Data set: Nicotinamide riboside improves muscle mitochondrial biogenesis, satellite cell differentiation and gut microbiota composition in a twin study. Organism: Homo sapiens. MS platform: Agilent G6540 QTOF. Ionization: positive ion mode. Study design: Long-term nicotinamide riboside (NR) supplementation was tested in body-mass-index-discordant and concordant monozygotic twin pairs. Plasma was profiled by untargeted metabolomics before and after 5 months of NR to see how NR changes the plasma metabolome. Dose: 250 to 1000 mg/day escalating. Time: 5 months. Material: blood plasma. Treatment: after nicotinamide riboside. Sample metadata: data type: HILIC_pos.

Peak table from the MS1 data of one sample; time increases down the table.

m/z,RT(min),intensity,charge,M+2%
147.076,2.10,7.6e2,-,-
518.262,2.10,6.4e2,-,-
296.162,2.10,6.0e2,-,-
84.045,2.10,5.5e2,-,-
498.351,2.10,5.4e2,-,-
136.075,2.10,5.2e2,-,-
354.340,2.10,4.9e2,-,-
312.326,2.11,1.4e3,-,-
378.324,2.11,6.3e2,-,-
224.130,2.11,5.8e2,-,-
126.066,2.12,1.5e3,-,-
173.129,2.13,4.1e2,-,-
532.439,2.13,3.9e2,-,-
227.175,2.14,1.1e3,-,-
468.308,2.14,7.4e2,-,-
193.142,2.14,5.5e2,-,-
567.180,2.14,5.4e2,-,-
128.107,2.14,4.7e2,-,-
90.935,2.14,4.4e2,-,-
148.112,2.14,4.0e2,-,-
761.590,2.14,3.9e2,-,-
146.118,2.15,1.6e3,-,-
289.293,2.15,7.1e2,-,-
347.315,2.15,5.8e2,-,-
148.041,2.15,5.6e2,-,-
283.175,2.15,5.3e2,-,-
195.184,2.15,5.1e2,-,-
675.675,2.15,4.8e2,-,-
214.182,2.15,4.7e2,-,-
538.228,2.15,3.8e2,-,-
298.114,2.16,2.4e3,-,-
955.577,2.16,2.4e3,1,39
977.562,2.16,1.3e3,1,-
333.146,2.16,1.2e3,-,-
516.248,2.16,1.1e3,-,-
109.076,2.16,7.7e2,-,-
157.133,2.16,7.1e2,-,-
168.123,2.16,6.2e2,-,-
515.319,2.16,6.0e2,-,-
166.073,2.16,5.7e2,-,-
